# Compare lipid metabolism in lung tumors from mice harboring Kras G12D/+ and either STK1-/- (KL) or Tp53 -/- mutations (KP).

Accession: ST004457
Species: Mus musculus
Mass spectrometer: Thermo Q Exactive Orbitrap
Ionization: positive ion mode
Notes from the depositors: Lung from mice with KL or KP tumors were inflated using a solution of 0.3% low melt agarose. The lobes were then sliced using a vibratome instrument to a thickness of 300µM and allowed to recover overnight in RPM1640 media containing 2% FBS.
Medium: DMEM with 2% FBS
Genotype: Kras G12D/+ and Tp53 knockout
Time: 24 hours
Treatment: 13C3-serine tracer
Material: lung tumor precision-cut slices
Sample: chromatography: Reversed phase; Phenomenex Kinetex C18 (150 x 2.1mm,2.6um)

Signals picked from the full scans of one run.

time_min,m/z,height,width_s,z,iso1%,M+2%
12.83,613.555,1.0e6,6,-,-,-
12.83,1474.120,9.7e5,5,1,95,57
12.83,1021.805,9.3e5,11,-,-,-
12.83,1526.147,6.3e5,5,-,-,-
12.83,877.795,5.8e5,5,-,-,-
12.84,1550.211,4.9e6,6,1,83,53
12.84,1542.187,2.6e6,4,1,63,42
12.84,1023.812,1.5e6,10,1,62,36
12.84,1524.136,1.1e6,5,-,-,-
12.84,1566.181,9.1e5,14,1,65,-
12.84,930.742,8.2e5,6,-,-,-
12.85,617.514,4.6e6,5,1,43,11
12.85,599.503,3.8e6,6,1,59,12
12.85,704.577,6.9e5,13,-,-,-
12.85,515.413,6.1e5,3,-,-,-
12.85,1575.212,6.0e5,4,-,-,-
12.85,913.842,6.0e5,6,-,-,-
12.85,551.551,5.9e5,4,-,-,-
12.86,1492.131,4.6e6,5,1,94,73
12.86,734.606,4.3e6,6,1,43,-
12.86,1534.178,4.3e6,5,1,104,65
12.86,1585.240,1.6e6,5,-,-,-
12.86,1522.177,1.5e6,5,1,72,-
12.86,592.566,2.4e6,6,1,51,-
12.86,709.560,1.4e6,9,-,-,-
12.86,770.558,1.2e6,10,-,-,-
12.86,1584.192,1.2e6,4,1,86,-
12.86,1525.139,9.7e5,5,-,-,-
12.86,758.650,9.0e5,6,-,-,-
12.86,827.576,6.7e5,4,-,-,-
12.86,655.566,6.5e5,7,-,-,-
12.87,790.654,2.9e6,5,1,62,-
12.87,574.556,2.4e6,7,1,44,-
12.87,1573.262,1.4e6,8,-,-,-
12.87,1566.239,1.0e6,5,-,-,-
12.87,1542.146,1.0e6,4,1,104,94
12.87,646.613,7.6e5,3,-,-,-
12.88,716.559,3.9e6,9,1,54,-
12.88,769.622,3.7e6,7,1,54,15
12.88,1557.232,3.4e6,5,1,90,58
